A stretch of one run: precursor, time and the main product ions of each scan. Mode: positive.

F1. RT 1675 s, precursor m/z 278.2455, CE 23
strong (>30%): 61.0699 153.1574 278.2458

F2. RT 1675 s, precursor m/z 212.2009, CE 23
strong (>30%): 212.2009
medium (5-30%): 110.9149 138.1373

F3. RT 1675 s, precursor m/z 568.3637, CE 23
strong (>30%): 98.8724 100.9264 109.8856 110.8977 267.0040

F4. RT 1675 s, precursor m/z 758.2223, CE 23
strong (>30%): 281.0511 299.0616 355.0701 359.0285 415.0361 429.0882 503.1073
medium (5-30%): 149.0451 167.0562 221.0850 225.0430 239.0948 295.1031 341.0181 758.2230
weak (<5%): 118.0642 161.8664 184.0739 313.1147 369.1238 429.1227 482.8849

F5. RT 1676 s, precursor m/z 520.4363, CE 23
strong (>30%): 57.0797 63.0240 68.0334 89.8746 112.0106 149.0456 244.9998 323.2470 364.3855

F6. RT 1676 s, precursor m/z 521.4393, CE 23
strong (>30%): 254.9417 327.3842 409.3016 454.1197 472.0262

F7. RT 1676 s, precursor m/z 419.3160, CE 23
strong (>30%): 56.6466 57.2694 70.2542 73.5007 96.6568 103.1883 114.5534 125.0488 151.8674 176.7920

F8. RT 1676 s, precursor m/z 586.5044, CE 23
strong (>30%): 122.0859 133.0863 260.0399 431.3006

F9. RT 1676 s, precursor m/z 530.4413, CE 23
strong (>30%): 77.0670 100.0391 124.0562 129.1101 182.8875 193.9909 206.2363 520.0705

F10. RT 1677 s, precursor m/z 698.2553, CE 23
strong (>30%): 101.0774 121.9106 150.0709 186.7877 221.0845 239.0955 278.7189 295.1032 369.1215
medium (5-30%): 225.0434

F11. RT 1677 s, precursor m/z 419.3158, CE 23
strong (>30%): 93.9413 104.9169 132.8449 274.1674 309.3120 335.9751 360.9352 409.6506

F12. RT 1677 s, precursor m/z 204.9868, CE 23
strong (>30%): 204.9871
medium (5-30%): 48.9918 50.9924 61.0291 85.0186 108.9013 166.0883

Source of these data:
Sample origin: Homo sapiens
Acquired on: Thermo Orbitrap Exploris 240
Run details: treatment: mock infection; time: 48 hours post infection; strain: HFF-hTERT fibroblasts; material: cultured fibroblast cells; infection status: Uninfected
Study: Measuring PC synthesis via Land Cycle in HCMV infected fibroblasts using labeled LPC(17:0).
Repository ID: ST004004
